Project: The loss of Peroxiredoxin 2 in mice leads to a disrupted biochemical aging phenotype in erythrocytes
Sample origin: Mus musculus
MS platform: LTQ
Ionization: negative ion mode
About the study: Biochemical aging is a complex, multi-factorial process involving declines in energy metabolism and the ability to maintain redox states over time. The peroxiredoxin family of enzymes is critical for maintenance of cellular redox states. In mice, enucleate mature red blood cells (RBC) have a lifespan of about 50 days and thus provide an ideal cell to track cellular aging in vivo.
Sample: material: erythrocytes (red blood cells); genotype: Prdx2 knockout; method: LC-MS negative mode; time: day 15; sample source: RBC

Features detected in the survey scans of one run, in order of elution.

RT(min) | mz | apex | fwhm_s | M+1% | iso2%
5.72 | 805.4 | 7.1e3 | 8 | - | -
5.72 | 328.5 | 6.9e3 | 6 | - | -
5.72 | 451.0 | 6.5e3 | 1 | - | -
5.72 | 176.2 | 5.4e3 | 33 | - | -
5.72 | 130.2 | 5.1e3 | 5 | - | -
5.72 | 570.0 | 5.1e3 | 4 | - | -
5.72 | 223.2 | 4.8e3 | 5 | - | -
5.72 | 642.0 | 4.7e3 | 5 | - | -
5.72 | 662.6 | 4.7e3 | 11 | - | -
5.72 | 674.4 | 4.1e3 | 2 | - | -
5.72 | 244.2 | 4.0e3 | 28 | - | -
5.72 | 609.9 | 6.4e3 | 4 | - | -
5.72 | 310.7 | 6.3e3 | 6 | - | -
5.72 | 534.5 | 6.1e3 | 7 | - | -
5.72 | 709.2 | 5.8e3 | 3 | - | -
5.72 | 653.6 | 2.1e3 | 4 | - | -
5.73 | 774.6 | 1.2e4 | 7 | - | -
5.73 | 846.4 | 1.1e4 | 5 | - | -
5.73 | 628.4 | 9.2e3 | 9 | - | -
5.73 | 740.5 | 8.8e3 | 10 | - | -
5.73 | 666.3 | 7.7e3 | 7 | - | -
5.73 | 427.5 | 5.7e3 | 5 | - | -
5.73 | 393.6 | 5.5e3 | 7 | - | -
5.73 | 439.5 | 5.1e3 | 5 | - | -
5.73 | 471.4 | 5.1e3 | 3 | - | -
5.73 | 870.5 | 4.8e3 | 6 | - | -
5.73 | 583.9 | 3.9e3 | 5 | - | -
5.73 | 218.3 | 3.9e3 | 4 | - | -
5.73 | 613.4 | 3.1e3 | 4 | - | -
5.73 | 802.4 | 2.8e3 | 3 | - | -
5.74 | 888.0 | 1.1e4 | 13 | - | -
5.74 | 201.2 | 9.5e3 | 17 | - | -
5.74 | 326.4 | 9.3e3 | 5 | - | -
5.74 | 539.5 | 6.7e3 | 4 | - | -
5.74 | 693.9 | 6.2e3 | 15 | - | -
5.74 | 287.4 | 5.2e3 | 9 | - | -
5.74 | 681.6 | 4.5e3 | 4 | - | -
5.74 | 382.4 | 4.3e3 | 5 | - | -
5.74 | 692.8 | 4.2e3 | 6 | - | -
5.74 | 800.6 | 3.9e3 | 5 | - | -
5.74 | 721.5 | 3.9e3 | 7 | - | -
5.74 | 708.3 | 3.8e3 | 6 | - | -
5.74 | 489.4 | 3.8e3 | 4 | - | -
5.74 | 240.2 | 3.7e3 | 13 | - | -
5.74 | 882.5 | 3.5e3 | 3 | - | -
5.74 | 398.4 | 3.1e3 | 2 | - | -
5.74 | 701.6 | 3.1e3 | 2 | - | -
5.74 | 612.9 | 3.0e3 | 4 | - | -
5.74 | 426.8 | 2.9e3 | 4 | - | -
5.74 | 733.6 | 2.8e3 | 8 | - | -
5.74 | 624.4 | 2.4e3 | 4 | - | -
5.74 | 477.6 | 9.6e3 | 3 | - | -
5.74 | 679.9 | 2.7e3 | 2 | - | -
5.74 | 542.6 | 2.4e3 | 3 | - | -
5.75 | 748.7 | 8.9e3 | 5 | - | -
5.75 | 793.5 | 8.2e3 | 10 | - | -
5.75 | 399.3 | 8.1e3 | 8 | - | -
5.75 | 516.3 | 5.6e3 | 6 | - | -
5.75 | 402.2 | 5.6e3 | 3 | - | -
5.75 | 617.8 | 5.3e3 | 3 | 56 | -
5.75 | 816.3 | 5.0e3 | 7 | - | -
5.75 | 221.3 | 4.9e3 | 10 | - | -
5.75 | 273.2 | 4.5e3 | 5 | - | -
5.75 | 795.5 | 4.1e3 | 9 | - | -
5.75 | 521.5 | 4.1e3 | 8 | - | -
5.75 | 871.2 | 3.9e3 | 3 | - | -
5.75 | 619.8 | 3.8e3 | 4 | - | -
5.75 | 678.5 | 3.4e3 | 4 | - | -
5.75 | 433.5 | 3.0e3 | 6 | - | -
5.76 | 392.6 | 1.1e4 | 15 | - | -
5.76 | 593.8 | 9.0e3 | 5 | - | -
5.76 | 282.4 | 8.3e3 | 6 | - | -
5.76 | 505.6 | 8.1e3 | 12 | - | -
5.76 | 340.5 | 7.1e3 | 4 | - | -
5.76 | 193.2 | 5.8e3 | 5 | - | -
5.76 | 436.5 | 5.8e3 | 3 | - | -
5.76 | 691.7 | 4.9e3 | 4 | - | -
5.76 | 687.3 | 4.7e3 | 3 | - | -
5.76 | 472.5 | 3.7e3 | 5 | - | -
5.76 | 682.1 | 3.0e3 | 5 | - | -
5.76 | 739.5 | 2.2e3 | 7 | - | -
5.76 | 452.3 | 1.2e4 | 3 | - | -
5.76 | 498.4 | 6.3e3 | 3 | - | -
5.76 | 235.2 | 6.0e3 | 5 | - | -
5.76 | 464.5 | 5.6e3 | 5 | - | -
5.76 | 296.5 | 5.5e3 | 10 | - | -
5.76 | 276.3 | 5.1e3 | 5 | - | -
5.76 | 745.7 | 4.7e3 | 3 | - | -
5.76 | 437.4 | 4.1e3 | 10 | - | -
5.76 | 696.4 | 3.8e3 | 3 | - | -
5.76 | 217.2 | 3.7e3 | 8 | - | -
5.76 | 623.6 | 2.2e3 | 5 | - | -
5.77 | 461.4 | 6.6e3 | 6 | - | -
5.77 | 312.3 | 5.7e3 | 3 | - | -
5.77 | 272.3 | 5.6e3 | 5 | - | -
5.77 | 597.1 | 4.6e3 | 4 | - | -
5.77 | 385.4 | 2.8e3 | 10 | - | -
5.77 | 591.3 | 2.4e3 | 6 | - | -
5.78 | 396.9 | 5.6e3 | 4 | - | -
5.78 | 494.8 | 4.5e3 | 3 | - | -
5.78 | 734.6 | 3.2e3 | 3 | - | -
5.78 | 743.6 | 3.1e3 | 12 | - | -
5.78 | 156.1 | 3.0e3 | 4 | - | -
5.78 | 288.3 | 2.3e3 | 2 | - | -
5.79 | 329.3 | 1.2e4 | 11 | - | -
5.79 | 202.2 | 4.8e3 | 20 | - | -
5.79 | 721.1 | 4.6e3 | 5 | - | -
5.79 | 707.2 | 4.2e3 | 5 | - | -
5.79 | 823.3 | 3.8e3 | 5 | - | -
5.79 | 302.3 | 3.6e3 | 6 | - | -
5.79 | 349.4 | 3.5e3 | 3 | - | -
5.79 | 492.4 | 3.5e3 | 4 | - | -
5.79 | 307.3 | 2.6e3 | 6 | - | -
5.79 | 564.6 | 8.7e3 | 10 | - | -
5.79 | 747.5 | 7.0e3 | 12 | - | -
5.79 | 210.2 | 5.3e3 | 7 | - | -
5.79 | 466.5 | 5.2e3 | 6 | - | -
5.79 | 358.4 | 4.9e3 | 5 | - | -
5.79 | 305.3 | 4.5e3 | 12 | - | -
5.79 | 578.5 | 4.4e3 | 9 | - | -
5.79 | 553.4 | 3.9e3 | 7 | - | -
5.79 | 606.6 | 3.8e3 | 5 | - | -
5.79 | 370.4 | 3.4e3 | 4 | - | -
5.79 | 467.2 | 3.2e3 | 3 | - | -
5.79 | 238.2 | 2.9e3 | 9 | - | -
5.80 | 556.1 | 9.7e3 | 2 | - | -
5.80 | 393.0 | 9.2e3 | 3 | - | -
5.80 | 236.2 | 8.8e3 | 8 | - | -
5.80 | 638.8 | 6.5e3 | 6 | - | -
5.80 | 676.7 | 5.2e3 | 9 | - | -
5.80 | 427.8 | 4.5e3 | 3 | - | -
5.80 | 363.4 | 3.8e3 | 4 | - | -
5.80 | 663.7 | 3.7e3 | 8 | - | -
5.80 | 673.5 | 3.7e3 | 3 | - | -
5.80 | 438.5 | 3.2e3 | 6 | - | -
5.80 | 540.4 | 2.6e3 | 3 | - | -
5.81 | 749.1 | 1.1e4 | 6 | 47 | -
5.81 | 383.4 | 9.8e3 | 2 | 35 | -
5.81 | 300.3 | 9.7e3 | 3 | - | -
5.81 | 863.2 | 9.6e3 | 5 | - | -
5.81 | 837.4 | 7.5e3 | 7 | - | -
5.81 | 610.9 | 7.1e3 | 3 | - | -
5.81 | 501.2 | 4.8e3 | 8 | - | -
5.81 | 592.5 | 4.3e3 | 5 | - | -
5.81 | 567.6 | 4.1e3 | 4 | - | -
5.81 | 880.3 | 4.0e3 | 5 | - | -
5.81 | 728.3 | 3.6e3 | 2 | - | -
5.81 | 708.8 | 2.8e3 | 3 | - | -
5.81 | 496.4 | 9.5e3 | 3 | - | -
5.81 | 786.5 | 8.4e3 | 6 | 64 | -
5.81 | 482.5 | 7.5e3 | 5 | - | -
5.81 | 731.6 | 7.0e3 | 21 | - | -
5.81 | 667.6 | 6.8e3 | 12 | - | -
5.81 | 580.1 | 6.3e3 | 3 | - | -
5.81 | 275.2 | 5.2e3 | 4 | - | -
5.81 | 596.7 | 5.2e3 | 6 | - | -
5.81 | 393.5 | 5.0e3 | 3 | - | -
5.81 | 849.2 | 4.8e3 | 12 | - | -
5.81 | 237.2 | 4.1e3 | 12 | - | -
5.81 | 579.2 | 3.8e3 | 3 | - | -
5.81 | 632.6 | 3.6e3 | 3 | - | -
5.81 | 562.9 | 3.2e3 | 3 | - | -
5.81 | 737.6 | 2.8e3 | 7 | - | -
5.81 | 704.5 | 2.6e3 | 3 | - | -
5.82 | 359.4 | 1.1e4 | 8 | - | -
5.82 | 775.7 | 8.3e3 | 11 | - | -
5.82 | 557.6 | 7.9e3 | 2 | - | -
5.82 | 870.0 | 7.2e3 | 5 | - | -
5.82 | 571.5 | 5.2e3 | 3 | - | -
5.82 | 691.2 | 4.9e3 | 5 | - | -
5.82 | 292.6 | 4.8e3 | 2 | - | -
5.82 | 414.3 | 4.3e3 | 8 | - | -
5.82 | 390.2 | 3.3e3 | 6 | - | -
5.82 | 555.5 | 3.2e3 | 4 | - | -
5.82 | 224.1 | 3.2e3 | 4 | - | -
5.83 | 806.0 | 1.1e4 | 3 | - | -
5.83 | 233.2 | 9.4e3 | 5 | - | -
5.83 | 890.0 | 5.8e3 | 3 | - | -
5.83 | 324.5 | 5.6e3 | 2 | - | -
5.83 | 664.7 | 5.3e3 | 14 | - | -
5.83 | 451.4 | 5.2e3 | 8 | - | -
5.83 | 850.4 | 4.4e3 | 3 | - | -
5.83 | 395.5 | 4.0e3 | 7 | - | -
5.83 | 598.3 | 3.7e3 | 5 | - | -
5.83 | 572.5 | 3.5e3 | 3 | - | -
5.83 | 824.7 | 3.1e3 | 3 | - | -
5.83 | 707.9 | 2.2e3 | 3 | - | -
5.84 | 773.6 | 1.2e4 | 14 | - | -
5.84 | 749.5 | 1.1e4 | 8 | - | -
5.84 | 804.3 | 7.5e3 | 7 | - | -
5.84 | 637.5 | 5.8e3 | 6 | - | -
5.84 | 535.3 | 5.0e3 | 3 | - | -
5.84 | 677.6 | 4.1e3 | 17 | - | -
5.84 | 871.5 | 4.1e3 | 3 | - | -
5.84 | 624.8 | 2.3e3 | 5 | - | -
5.84 | 886.3 | 9.7e3 | 7 | - | -
5.84 | 746.5 | 9.2e3 | 10 | - | -
5.84 | 258.9 | 8.0e3 | 5 | - | -
5.84 | 421.4 | 7.0e3 | 8 | - | -
5.84 | 593.8 | 6.6e3 | 6 | - | -
5.84 | 645.8 | 5.9e3 | 4 | - | -
5.84 | 864.3 | 4.3e3 | 5 | - | -
5.84 | 306.4 | 3.5e3 | 6 | - | -
5.84 | 216.1 | 1.8e3 | 2 | - | -
5.85 | 721.6 | 5.7e3 | 3 | - | -
5.85 | 608.6 | 5.5e3 | 7 | 61 | -
5.85 | 356.4 | 4.2e3 | 4 | - | -
5.85 | 901.6 | 4.1e3 | 3 | 88 | -
5.85 | 800.1 | 3.9e3 | 5 | - | -
5.85 | 607.5 | 3.3e3 | 4 | - | -
5.85 | 508.4 | 3.3e3 | 9 | - | -
5.86 | 805.0 | 6.6e3 | 5 | - | -
5.86 | 636.6 | 5.4e3 | 6 | - | -
5.86 | 867.0 | 4.3e3 | 4 | - | -
5.86 | 422.4 | 4.1e3 | 15 | - | -
5.86 | 638.5 | 4.0e3 | 7 | - | -
5.86 | 260.2 | 2.5e3 | 3 | - | -
5.86 | 641.6 | 2.2e3 | 3 | - | -
5.86 | 803.9 | 7.6e3 | 6 | - | -
5.86 | 400.8 | 6.1e3 | 5 | - | -
5.86 | 680.5 | 5.5e3 | 5 | - | -
5.86 | 534.6 | 3.4e3 | 7 | - | -
5.86 | 412.4 | 3.4e3 | 4 | - | -
5.86 | 355.4 | 3.4e3 | 2 | - | -
5.86 | 376.2 | 2.6e3 | 3 | - | -
5.87 | 407.6 | 8.6e3 | 3 | - | -
5.87 | 268.5 | 4.3e3 | 4 | - | -
5.87 | 360.5 | 4.3e3 | 4 | - | -
5.87 | 595.4 | 3.8e3 | 7 | - | -
5.87 | 369.4 | 3.4e3 | 4 | - | -
5.87 | 436.5 | 3.3e3 | 7 | - | -
5.87 | 567.6 | 3.1e3 | 5 | - | -
5.87 | 606.5 | 1.6e3 | 2 | - | -
5.88 | 373.3 | 1.1e4 | 11 | - | -
5.88 | 722.7 | 7.8e3 | 5 | - | -
5.88 | 394.3 | 6.5e3 | 5 | - | -
5.88 | 111.0 | 5.4e3 | 2 | - | -
5.88 | 612.3 | 5.2e3 | 3 | - | -
5.88 | 437.5 | 5.0e3 | 8 | - | -
5.88 | 796.6 | 4.2e3 | 7 | - | -
5.88 | 521.3 | 3.1e3 | 4 | - | -
5.88 | 440.4 | 2.8e3 | 6 | - | -
5.88 | 885.2 | 1.0e4 | 3 | - | -
5.88 | 312.6 | 6.8e3 | 5 | - | -
5.88 | 611.5 | 6.2e3 | 4 | - | -
5.88 | 374.1 | 5.7e3 | 6 | - | -
5.88 | 679.5 | 5.2e3 | 2 | - | -
5.88 | 556.9 | 5.2e3 | 2 | - | -
5.88 | 695.7 | 5.1e3 | 21 | - | -
5.88 | 749.2 | 4.6e3 | 3 | - | -
5.88 | 771.6 | 3.4e3 | 5 | - | -
5.88 | 389.2 | 2.6e3 | 3 | - | -
5.89 | 114.2 | 7.3e3 | 14 | - | -
5.89 | 464.6 | 7.2e3 | 4 | - | -
5.89 | 742.6 | 6.6e3 | 13 | - | -
5.89 | 225.2 | 6.6e3 | 15 | - | -
5.89 | 652.8 | 6.4e3 | 7 | - | -
5.89 | 505.3 | 5.8e3 | 6 | - | -
5.89 | 830.3 | 5.7e3 | 9 | - | -
5.89 | 100.2 | 5.6e3 | 5 | - | -
5.89 | 416.4 | 5.3e3 | 18 | - | -
5.89 | 681.3 | 5.2e3 | 2 | - | -
5.89 | 289.3 | 3.9e3 | 11 | - | -
5.89 | 308.4 | 3.8e3 | 3 | - | -
5.89 | 523.8 | 3.4e3 | 2 | - | -
5.89 | 434.4 | 2.3e3 | 3 | - | -
5.90 | 212.2 | 1.2e4 | 4 | - | -
5.90 | 889.1 | 1.1e4 | 7 | 79 | -
5.90 | 524.6 | 1.1e4 | 2 | - | -
5.90 | 634.6 | 9.5e3 | 25 | - | -
5.90 | 411.6 | 8.6e3 | 4 | - | -
5.90 | 392.1 | 6.3e3 | 10 | - | -
5.90 | 660.7 | 6.2e3 | 14 | 58 | -
5.90 | 822.4 | 6.1e3 | 7 | - | -
5.90 | 878.6 | 5.3e3 | 6 | - | -
5.90 | 879.7 | 5.1e3 | 4 | - | -
5.90 | 154.2 | 4.8e3 | 16 | - | -
5.90 | 663.8 | 4.7e3 | 6 | - | -
5.90 | 707.4 | 4.5e3 | 3 | - | -
5.90 | 258.5 | 4.1e3 | 8 | - | -
5.90 | 565.5 | 3.9e3 | 7 | - | -
5.90 | 543.0 | 3.9e3 | 2 | - | -
5.90 | 658.4 | 3.7e3 | 7 | - | -
5.90 | 156.2 | 3.6e3 | 18 | - | -
5.90 | 687.6 | 3.6e3 | 3 | - | -
5.90 | 632.9 | 3.3e3 | 2 | - | -
5.90 | 784.5 | 3.1e3 | 7 | - | -
5.90 | 613.3 | 2.7e3 | 3 | - | -
5.91 | 622.7 | 7.6e3 | 8 | - | -
5.91 | 868.0 | 6.7e3 | 3 | - | -
5.91 | 493.2 | 6.7e3 | 2 | - | -
5.91 | 602.6 | 4.2e3 | 5 | - | -
5.91 | 247.2 | 3.7e3 | 7 | - | -
5.91 | 456.4 | 3.7e3 | 5 | - | -
5.91 | 427.8 | 3.1e3 | 7 | - | -
5.91 | 272.3 | 3.1e3 | 5 | - | -
5.91 | 574.6 | 3.1e3 | 4 | - | -
5.91 | 808.4 | 1.2e4 | 5 | - | -
5.91 | 848.1 | 1.1e4 | 7 | - | -
5.91 | 749.6 | 4.7e3 | 3 | - | -
5.91 | 357.1 | 4.5e3 | 6 | - | -
5.91 | 443.6 | 3.6e3 | 3 | - | -
5.91 | 596.3 | 3.4e3 | 7 | - | -
5.91 | 737.3 | 3.1e3 | 7 | 69 | -
5.91 | 224.1 | 2.8e3 | 2 | - | -
5.91 | 468.5 | 2.5e3 | 6 | - | -
5.91 | 572.1 | 2.2e3 | 2 | - | -
5.92 | 518.5 | 8.1e3 | 34 | - | -
5.92 | 431.3 | 5.9e3 | 22 | - | -
5.92 | 207.2 | 5.6e3 | 19 | - | -
5.92 | 413.4 | 5.4e3 | 9 | - | -
5.92 | 806.3 | 4.2e3 | 4 | - | -
5.92 | 454.7 | 2.7e3 | 5 | - | -
5.92 | 435.4 | 2.5e3 | 2 | - | -
5.92 | 877.6 | 6.4e3 | 6 | - | -
5.92 | 691.3 | 6.4e3 | 3 | - | -
5.92 | 438.5 | 5.0e3 | 5 | - | -
5.92 | 681.9 | 4.9e3 | 3 | - | -
5.92 | 707.8 | 4.3e3 | 3 | - | -
5.92 | 390.4 | 4.2e3 | 3 | - | -
5.92 | 624.4 | 3.7e3 | 2 | - | -
5.92 | 814.5 | 3.2e3 | 7 | - | -
5.93 | 719.6 | 1.1e4 | 15 | - | -
5.93 | 250.3 | 1.1e4 | 10 | - | -
5.93 | 819.6 | 6.5e3 | 4 | - | -
5.93 | 440.7 | 4.0e3 | 3 | - | -
5.93 | 394.8 | 3.9e3 | 4 | - | -
5.93 | 402.3 | 3.3e3 | 3 | - | -
5.94 | 616.6 | 9.6e3 | 3 | - | -
5.94 | 636.8 | 6.8e3 | 4 | - | -
5.94 | 709.4 | 6.6e3 | 13 | - | -
5.94 | 426.6 | 5.4e3 | 7 | - | -
5.94 | 462.3 | 4.4e3 | 2 | - | -
5.94 | 597.6 | 4.0e3 | 7 | - | -
5.94 | 471.1 | 3.7e3 | 2 | - | -
5.94 | 865.5 | 3.6e3 | 4 | - | -
5.94 | 305.3 | 3.4e3 | 22 | - | -
5.94 | 358.1 | 2.1e3 | 3 | - | -
5.95 | 102.2 | 1.2e4 | 49 | - | -
5.95 | 666.5 | 8.4e3 | 4 | - | -
5.95 | 337.4 | 6.3e3 | 3 | - | -
5.95 | 721.6 | 6.0e3 | 14 | - | -
5.95 | 829.3 | 5.7e3 | 4 | - | -
5.95 | 662.8 | 5.0e3 | 9 | - | -
5.95 | 722.8 | 4.8e3 | 6 | - | -
5.95 | 688.7 | 4.6e3 | 13 | - | -
5.95 | 841.0 | 4.1e3 | 4 | - | -
5.95 | 335.4 | 3.2e3 | 19 | - | -
5.95 | 398.8 | 1.1e4 | 5 | - | -
5.95 | 392.8 | 7.5e3 | 4 | - | -
5.95 | 239.1 | 6.6e3 | 2 | - | -
5.95 | 902.9 | 5.0e3 | 4 | - | -
5.95 | 690.8 | 4.8e3 | 7 | - | -
5.95 | 366.6 | 4.3e3 | 6 | - | -
5.95 | 745.6 | 4.1e3 | 12 | - | -
5.95 | 817.4 | 3.9e3 | 3 | - | -
5.95 | 491.3 | 3.8e3 | 7 | - | -
5.95 | 508.7 | 3.5e3 | 3 | - | -
5.95 | 292.4 | 3.0e3 | 8 | - | -
5.95 | 306.3 | 2.3e3 | 4 | - | -
5.96 | 420.4 | 1.2e4 | 6 | - | -
5.96 | 242.4 | 8.3e3 | 7 | - | -
5.96 | 637.7 | 7.7e3 | 4 | - | -
5.96 | 828.4 | 6.7e3 | 5 | - | -
5.96 | 691.9 | 6.3e3 | 7 | - | -
5.96 | 230.1 | 6.2e3 | 11 | - | -
5.96 | 338.5 | 6.0e3 | 4 | - | -
5.96 | 377.3 | 4.9e3 | 3 | - | -
5.96 | 617.6 | 4.2e3 | 4 | - | -
5.96 | 908.0 | 4.1e3 | 3 | - | -
5.96 | 850.0 | 4.0e3 | 10 | 74 | -
5.96 | 740.4 | 3.9e3 | 4 | - | -
5.96 | 466.5 | 3.6e3 | 3 | - | -
5.96 | 882.2 | 3.3e3 | 3 | - | -
5.97 | 127.2 | 9.1e3 | 15 | - | -
5.97 | 506.9 | 7.9e3 | 4 | - | -
5.97 | 595.7 | 5.0e3 | 4 | - | -
5.97 | 708.5 | 4.7e3 | 4 | - | -
5.97 | 908.3 | 4.7e3 | 6 | - | -
5.97 | 302.6 | 4.1e3 | 7 | - | -
5.97 | 427.2 | 3.8e3 | 5 | - | -
5.97 | 273.3 | 3.6e3 | 3 | - | -
5.97 | 260.1 | 3.4e3 | 5 | - | -
5.97 | 388.1 | 2.7e3 | 4 | - | -
5.97 | 270.4 | 7.5e3 | 20 | - | -
5.97 | 582.4 | 5.8e3 | 14 | - | -
5.97 | 374.4 | 5.2e3 | 3 | - | -
5.97 | 451.4 | 4.9e3 | 4 | - | -
5.97 | 597.1 | 4.4e3 | 3 | - | -
5.97 | 393.7 | 3.6e3 | 5 | - | -
5.97 | 493.8 | 2.7e3 | 5 | - | -
5.97 | 432.3 | 2.6e3 | 8 | - | -
5.97 | 240.3 | 2.4e3 | 4 | - | -
5.97 | 236.1 | 2.3e3 | 3 | - | -
5.97 | 490.4 | 2.3e3 | 6 | - | -
5.98 | 372.8 | 1.2e4 | 6 | - | -
5.98 | 645.7 | 6.6e3 | 16 | - | -
5.98 | 443.1 | 6.2e3 | 3 | - | -
5.98 | 354.6 | 5.5e3 | 8 | - | -
5.98 | 681.5 | 5.4e3 | 3 | 49 | -
